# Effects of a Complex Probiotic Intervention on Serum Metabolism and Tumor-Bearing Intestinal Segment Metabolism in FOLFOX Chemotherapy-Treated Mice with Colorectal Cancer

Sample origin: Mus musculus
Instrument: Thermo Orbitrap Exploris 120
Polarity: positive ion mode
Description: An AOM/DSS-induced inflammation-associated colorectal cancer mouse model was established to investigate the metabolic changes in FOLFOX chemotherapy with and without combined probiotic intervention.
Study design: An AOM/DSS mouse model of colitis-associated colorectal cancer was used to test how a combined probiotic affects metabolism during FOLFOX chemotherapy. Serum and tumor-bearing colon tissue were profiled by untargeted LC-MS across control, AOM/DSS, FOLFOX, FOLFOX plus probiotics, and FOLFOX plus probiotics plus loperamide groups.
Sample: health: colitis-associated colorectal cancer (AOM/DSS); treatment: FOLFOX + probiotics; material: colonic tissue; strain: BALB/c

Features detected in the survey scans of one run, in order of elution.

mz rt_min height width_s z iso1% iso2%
285.075 0.23 1.2e6 2 - - -
364.342 0.23 6.4e5 2 - - -
351.016 0.24 1.4e6 3 - - -
684.202 0.25 1.8e6 3 - - -
445.367 0.26 1.9e6 2 - - -
647.459 0.26 1.9e6 3 1 43 -
703.469 0.26 7.8e5 4 - - -
369.350 0.27 1.4e6 3 - - -
366.284 0.28 2.0e6 3 - - -
380.337 0.28 1.6e6 3 - - -
452.393 0.28 1.6e6 2 - - -
482.404 0.28 1.4e6 3 - - -
438.378 0.28 1.2e6 3 - - -
394.352 0.28 8.4e5 3 - - -
336.311 0.28 7.4e5 3 - - -
173.085 0.28 7.1e5 3 - - -
524.451 0.28 5.7e5 3 - - -
436.399 0.28 5.2e5 4 - - -
268.211 0.29 2.2e6 2 - - -
512.415 0.29 2.0e6 4 - - -
526.430 0.29 2.0e6 5 - - -
540.446 0.29 1.5e6 4 - - -
310.222 0.29 1.3e6 3 - - -
211.169 0.29 1.2e6 3 - - -
296.206 0.29 1.1e6 3 - - -
384.258 0.29 7.7e5 3 - - -
846.538 0.30 1.8e6 3 - - -
367.268 0.30 1.8e6 3 - - -
164.074 0.30 1.7e6 4 - - -
844.522 0.30 1.4e6 3 1 71 -
331.209 0.30 7.5e5 5 - - -
774.598 0.32 2.5e6 3 1 40 -
766.536 0.32 2.4e6 4 1 42 -
726.538 0.32 2.0e6 3 1 42 -
716.557 0.32 1.9e6 3 1 47 -
87.512 0.32 1.9e6 2 - - -
82.957 0.32 1.1e6 3 - - -
184.073 0.32 1.0e6 3 - - -
82.733 0.32 8.1e5 3 - - -
87.624 0.32 6.6e5 3 - - -
772.582 0.33 2.9e6 3 1 32 -
772.524 0.33 2.0e6 4 - - -
704.522 0.33 2.0e6 3 1 43 -
742.535 0.33 1.9e6 3 - - -
718.536 0.33 1.8e6 5 1 38 -
824.553 0.33 1.7e6 3 1 38 -
81.731 0.33 1.7e6 2 - - -
716.521 0.33 1.5e6 3 1 40 -
770.511 0.33 1.4e6 3 - - -
728.520 0.33 1.3e6 5 - - -
728.557 0.33 1.2e6 3 - - -
81.507 0.33 1.2e6 2 - - -
702.541 0.33 1.2e6 3 1 41 -
84.733 0.33 9.8e5 3 - - -
692.557 0.33 9.7e5 3 - - -
778.534 0.33 8.3e5 3 - - -
700.525 0.33 7.6e5 3 - - -
84.284 0.33 7.2e5 3 - - -
84.062 0.33 6.2e5 3 - - -
207.076 0.34 5.8e5 7 - - -
237.087 0.34 5.4e5 3 - - -
289.141 0.34 4.6e5 5 - - -
134.117 0.34 2.7e5 3 - - -
273.167 0.35 1.1e6 5 - - -
193.143 0.35 9.9e5 5 - - -
530.347 0.35 8.9e5 3 1 34 -
275.125 0.35 8.8e5 5 - - -
461.272 0.35 6.8e5 3 - - -
140.118 0.35 5.6e5 4 - - -
186.149 0.35 5.0e5 5 - - -
408.362 0.35 4.8e5 3 - - -
433.241 0.35 4.2e5 3 - - -
204.084 0.35 3.7e5 5 - - -
298.274 0.35 3.6e5 4 - - -
539.522 0.35 3.5e5 5 - - -
175.148 0.35 3.4e5 3 - - -
708.511 0.35 3.4e5 3 - - -
509.287 0.35 2.9e5 9 - - -
104.992 0.35 2.8e5 15 - - -
279.080 0.35 2.7e5 3 - - -
511.302 0.35 2.5e5 7 - - -
564.534 0.35 2.5e5 3 - - -
259.151 0.36 2.5e6 4 1 13 -
83.060 0.36 2.2e6 16 - - -
838.558 0.36 1.3e6 5 - - -
380.331 0.36 8.5e5 6 - - -
812.543 0.36 6.8e5 5 1 49 -
837.546 0.36 6.4e5 3 - - -
294.242 0.36 4.9e5 5 - - -
517.367 0.36 3.7e5 5 - - -
194.115 0.36 3.2e5 3 - - -
408.293 0.36 3.2e5 3 - - -
385.274 0.36 2.8e5 4 - - -
446.399 0.36 2.6e5 3 - - -
628.194 0.36 2.3e5 9 - - -
361.273 0.36 2.3e5 3 - - -
233.092 0.36 2.2e5 5 - - -
155.106 0.36 2.2e5 3 - - -
219.112 0.36 2.1e5 3 - - -
221.095 0.37 2.8e6 6 - - -
196.097 0.37 2.5e6 4 - - -
114.066 0.37 1.3e6 24 - - -
161.071 0.37 9.8e5 5 - - -
337.273 0.37 8.6e5 4 - - -
302.207 0.37 7.7e5 6 - - -
72.081 0.37 7.0e5 7 - - -
251.139 0.37 5.6e5 5 - - -
842.587 0.37 4.1e5 5 - - -
277.154 0.37 4.0e5 5 - - -
815.562 0.37 3.7e5 5 - - -
126.102 0.37 3.4e5 7 - - -
811.489 0.37 3.3e5 5 - - -
295.165 0.37 3.1e5 3 - - -
520.509 0.37 2.6e5 3 - - -
819.513 0.37 2.3e5 3 - - -
438.378 0.37 2.0e5 3 - - -
340.293 0.37 2.0e5 3 - - -
231.058 0.38 2.5e6 5 1 13 -
247.165 0.38 2.3e6 4 - - -
298.222 0.38 2.2e6 5 1 16 -
169.076 0.38 1.9e6 5 - - -
246.069 0.38 1.7e6 5 1 14 -
247.053 0.38 1.6e6 5 - - -
179.128 0.38 1.4e6 4 - - -
114.091 0.38 1.4e6 3 - - -
381.311 0.38 1.3e6 5 1 21 -
303.177 0.38 1.3e6 5 - - -
261.110 0.38 1.2e6 5 - - -
172.063 0.38 9.1e5 7 - - -
201.109 0.38 7.7e5 5 - - -
285.075 0.38 7.1e5 3 - - -
137.071 0.38 7.1e5 5 - - -
319.151 0.38 6.5e5 6 - - -
171.091 0.38 4.3e5 4 - - -
158.117 0.38 4.3e5 4 - - -
367.295 0.38 4.2e5 5 - - -
349.274 0.38 3.7e5 3 - - -
429.372 0.38 3.3e5 13 - - -
196.154 0.38 3.2e5 3 - - -
190.050 0.38 2.8e5 5 - - -
321.242 0.38 2.8e5 3 - - -
124.087 0.38 2.7e5 3 - - -
267.134 0.39 2.3e6 4 - - -
189.148 0.39 2.0e6 3 - - -
314.217 0.39 1.8e6 3 - - -
171.138 0.39 1.5e6 3 - - -
187.144 0.39 1.5e6 3 - - -
270.191 0.39 1.5e6 6 - - -
261.069 0.39 1.4e6 3 - - -
265.121 0.39 1.4e6 3 1 23 -
342.249 0.39 1.4e6 3 - - -
289.162 0.39 1.2e6 3 - - -
235.111 0.39 9.9e5 3 - - -
174.078 0.39 8.5e5 4 - - -
205.060 0.39 6.8e5 4 - - -
110.060 0.39 6.3e5 3 - - -
219.076 0.39 5.6e5 5 - - -
177.066 0.39 4.5e5 5 - - -
288.192 0.39 4.3e5 4 - - -
428.285 0.39 3.9e5 3 - - -
257.222 0.39 3.9e5 3 - - -
275.232 0.39 3.7e5 3 - - -
297.191 0.39 3.5e5 3 - - -
174.068 0.39 3.2e5 4 - - -
103.075 0.39 3.1e5 5 - - -
229.043 0.39 3.0e5 4 - - -
226.180 0.39 2.9e5 3 - - -
148.039 0.39 2.7e5 12 - - -
174.055 0.39 2.3e5 4 - - -
125.071 0.40 2.1e6 3 - - -
243.170 0.40 2.0e6 3 - - -
445.233 0.40 1.5e6 3 - - -
254.196 0.40 1.5e6 3 - - -
311.233 0.40 1.4e6 3 - - -
247.094 0.40 1.1e6 3 - - -
158.060 0.40 9.8e5 4 - - -
204.065 0.40 9.2e5 5 - - -
129.102 0.40 9.0e5 3 - - -
226.165 0.40 8.1e5 6 - - -
415.280 0.40 7.0e5 3 - - -
305.136 0.40 6.8e5 3 - - -
234.098 0.40 6.7e5 3 - - -
229.155 0.40 4.9e5 3 - - -
157.076 0.40 4.5e5 6 - - -
348.291 0.40 3.7e5 3 - - -
276.134 0.40 3.2e5 3 - - -
386.274 0.40 3.1e5 13 - - -
302.305 0.41 2.8e6 3 - - -
219.134 0.41 2.6e6 3 - - -
577.519 0.41 2.1e6 2 - - -
253.164 0.41 1.9e6 7 - - -
165.112 0.41 8.4e5 3 - - -
251.105 0.41 7.9e5 3 - - -
227.211 0.41 6.4e5 2 - - -
162.055 0.41 6.3e5 5 - - -
187.094 0.41 5.6e5 5 - - -
174.149 0.41 5.1e5 4 - - -
100.076 0.41 4.2e5 9 - - -
820.607 0.41 4.2e5 3 - - -
813.503 0.41 3.1e5 5 - - -
793.501 0.41 2.7e5 5 - - -
168.065 0.41 1.9e5 5 - - -
304.283 0.42 2.2e6 6 - - -
771.514 0.42 1.6e6 3 - - -
150.055 0.42 1.5e6 4 - - -
366.292 0.42 8.4e5 4 - - -
182.081 0.42 8.0e5 5 - - -
256.263 0.42 5.7e5 5 - - -
275.147 0.42 5.1e5 6 - - -
346.346 0.42 4.3e5 6 - - -
294.145 0.42 4.2e5 5 - - -
291.121 0.42 3.3e5 5 - - -
802.558 0.42 3.0e5 7 - - -
165.102 0.42 2.8e5 4 - - -
809.472 0.42 2.6e5 5 - - -
392.279 0.42 2.4e5 8 - - -
584.473 0.42 2.1e5 11 - - -
199.999 0.42 2.0e5 10 - - -
205.118 0.44 1.7e6 3 - - -
89.071 0.44 8.5e5 3 - - -
778.573 0.44 7.6e5 3 1 35 -
374.362 0.44 5.3e5 4 - - -
74.060 0.44 5.1e5 7 - - -
743.541 0.44 1.8e5 4 - - -
796.581 0.45 1.6e6 3 1 51 13
346.331 0.45 1.1e6 3 - - -
91.056 0.45 1.0e6 5 - - -
314.208 0.45 7.0e5 5 - - -
123.048 0.45 4.7e5 4 - - -
820.583 0.45 4.1e5 4 - - -
76.075 0.45 4.0e5 5 - - -
134.098 0.45 3.3e5 3 - - -
72.175 0.45 3.3e5 3 - - -
548.325 0.45 3.1e5 5 - - -
400.251 0.45 2.9e5 3 - - -
260.257 0.45 2.5e5 3 - - -
700.571 0.46 2.4e6 3 - - -
173.078 0.46 2.1e6 3 - - -
768.552 0.46 2.0e6 9 - - -
123.049 0.46 1.9e6 3 - - -
246.242 0.46 1.6e6 4 1 15 -
123.061 0.46 1.1e6 3 - - -
279.137 0.46 1.1e6 5 - - -
286.310 0.46 1.0e6 3 - - -
168.123 0.46 1.0e6 3 - - -
283.128 0.46 1.0e6 4 - - -
123.060 0.46 9.8e5 3 - - -
212.237 0.46 9.2e5 4 - - -
338.260 0.46 9.2e5 5 - - -
149.074 0.46 8.6e5 3 - - -
336.167 0.46 7.7e5 4 - - -
89.060 0.46 7.1e5 5 - - -
123.063 0.46 6.0e5 3 - - -
770.564 0.46 6.0e5 5 - - -
133.086 0.46 5.7e5 5 - - -
334.142 0.46 5.0e5 3 - - -
80.049 0.46 4.4e5 3 - - -
794.566 0.46 4.2e5 3 - - -
118.086 0.46 3.9e5 16 - - -
535.035 0.46 3.9e5 3 - - -
206.065 0.46 3.8e5 7 - - -
528.262 0.46 3.6e5 4 - - -
224.076 0.46 3.1e5 7 - - -
173.092 0.46 3.0e5 8 - - -
702.580 0.46 2.9e5 3 - - -
773.588 0.46 2.3e5 7 - - -
439.317 0.46 2.2e5 5 - - -
746.567 0.47 8.8e5 7 1 42 -
122.081 0.47 5.4e5 15 - - -
395.108 0.47 3.6e5 7 - - -
340.259 0.47 3.0e5 5 - - -
137.046 0.47 2.7e5 13 - - -
208.154 0.47 2.4e5 4 - - -
321.130 0.48 1.3e6 3 - - -
305.156 0.48 1.3e6 3 - - -
218.092 0.48 5.0e5 9 - - -
238.164 0.48 4.7e5 3 - - -
318.148 0.48 4.6e5 5 - - -
90.091 0.48 3.3e5 15 - - -
286.139 0.48 2.9e5 3 - - -
570.457 0.48 2.7e5 13 - - -
88.050 0.48 2.5e5 13 - - -
496.421 0.48 2.4e5 13 - - -
328.233 0.49 2.1e6 4 - - -
328.321 0.49 1.6e6 4 1 19 -
411.287 0.49 1.2e6 4 1 20 -
235.129 0.49 9.7e5 4 - - -
130.086 0.49 8.8e5 4 - - -
131.118 0.49 7.9e5 4 - - -
349.207 0.49 5.8e5 4 - - -
437.302 0.49 5.6e5 7 - - -
310.309 0.49 5.3e5 3 - - -
156.102 0.49 4.2e5 4 - - -
290.171 0.49 3.6e5 5 - - -
81.045 0.49 3.2e5 12 - - -
113.046 0.49 2.0e5 9 - - -
346.309 0.49 2.0e5 4 - - -
467.277 0.49 2.0e5 6 - - -
614.484 0.49 1.9e5 3 - - -
344.228 0.50 2.6e6 4 1 14 -
290.269 0.50 2.6e6 3 1 17 -
227.175 0.50 1.4e6 5 - - -
246.152 0.50 1.2e6 5 - - -
218.211 0.50 1.2e6 5 - - -
214.155 0.50 7.7e5 4 - - -
234.982 0.50 6.8e5 5 - - -
327.201 0.50 5.5e5 3 - - -
456.345 0.50 4.8e5 4 - - -
485.287 0.50 3.8e5 8 - - -
178.971 0.50 3.8e5 5 - - -
375.214 0.50 3.4e5 5 - - -
478.923 0.50 3.2e5 3 - - -
113.071 0.50 3.1e5 8 - - -
365.158 0.50 2.7e5 3 - - -
154.122 0.50 2.6e5 3 - - -
101.071 0.50 2.4e5 3 - - -
368.353 0.50 2.4e5 3 - - -
266.930 0.50 2.3e5 4 - - -
102.091 0.50 2.2e5 3 - - -
482.361 0.50 2.0e5 4 - - -
380.279 0.51 2.0e6 4 1 25 -
274.176 0.51 1.8e6 5 1 11 -
323.069 0.51 1.2e6 3 - - -
581.239 0.51 1.0e6 7 1 40 -
317.211 0.51 9.6e5 6 1 25 -
352.248 0.51 7.4e5 5 - - -
129.066 0.51 7.4e5 7 - - -
250.956 0.51 6.9e5 5 - - -
136.062 0.51 5.9e5 15 - - -
229.154 0.51 4.8e5 4 - - -
513.317 0.51 4.7e5 3 - - -
342.336 0.51 4.2e5 6 - - -
391.188 0.51 3.3e5 5 - - -
135.044 0.51 3.2e5 10 - - -
162.998 0.51 2.9e5 3 - - -
382.295 0.51 2.8e5 5 - - -
372.259 0.51 2.3e5 4 - - -
337.237 0.51 1.9e5 6 - - -
194.945 0.51 1.9e5 3 - - -
446.975 0.51 1.9e5 3 - - -
298.274 0.53 1.6e6 5 1 20 -
390.263 0.53 1.1e6 5 1 26 -
86.060 0.53 8.0e5 6 - - -
280.263 0.53 7.5e5 4 - - -
146.060 0.53 5.8e5 9 - - -
296.099 0.53 5.2e5 5 - - -
319.226 0.53 3.1e5 8 - - -
99.055 0.53 2.6e5 15 - - -
170.071 0.53 2.0e5 7 - - -
388.254 0.54 1.8e6 5 1 19 -
296.135 0.54 7.8e5 4 - - -
70.029 0.54 3.9e5 7 - - -
183.061 0.54 2.7e5 11 - - -
112.050 0.54 2.4e5 12 - - -
486.503 0.55 1.3e6 3 - - -
116.070 0.55 1.3e6 4 - - -
110.071 0.55 1.1e6 7 - - -
337.085 0.55 1.1e6 5 - - -
335.222 0.55 8.5e5 5 1 29 -
171.055 0.55 5.9e5 15 - - -
360.256 0.55 5.1e5 4 - - -
140.118 0.55 4.2e5 7 - - -
128.143 0.55 3.8e5 15 - - -
158.165 0.55 3.7e5 11 - - -
292.133 0.55 3.0e5 4 - - -
97.039 0.55 2.7e5 7 - - -
276.155 0.55 2.4e5 4 - - -
145.097 0.56 2.9e6 3 - - -
426.321 0.56 2.6e6 3 1 26 -
370.258 0.56 2.5e6 4 1 22 -
201.123 0.56 2.2e6 3 - - -
175.144 0.56 1.6e6 3 - - -
88.112 0.56 1.6e6 17 - - -
432.280 0.56 1.5e6 5 1 23 -
165.051 0.56 1.3e6 11 - - -
260.160 0.56 9.7e5 9 - - -
231.134 0.56 8.6e5 2 - - -
181.028 0.56 7.8e5 9 - - -
140.002 0.56 7.1e5 11 - - -
487.506 0.56 6.8e5 3 - - -
88.076 0.56 6.6e5 4 - - -
115.050 0.56 5.6e5 3 - - -
117.102 0.56 4.9e5 3 - - -
330.202 0.56 4.9e5 3 - - -
85.076 0.56 4.6e5 3 - - -
246.144 0.56 4.3e5 5 - - -
87.055 0.56 4.0e5 3 - - -
396.274 0.56 3.6e5 3 - - -
103.131 0.56 3.4e5 15 - - -
152.070 0.56 2.1e5 8 - - -
167.048 0.56 2.0e5 5 - - -
86.952 0.57 2.3e6 3 - - -
840.587 0.57 2.1e6 3 1 39 -
90.178 0.57 2.0e6 3 - - -
476.306 0.57 1.5e6 3 1 20 -
846.638 0.57 1.4e6 3 - - -
87.064 0.57 1.1e6 3 - - -
153.066 0.57 5.7e5 3 - - -
102.055 0.57 5.2e5 3 - - -
87.176 0.57 4.1e5 3 - - -
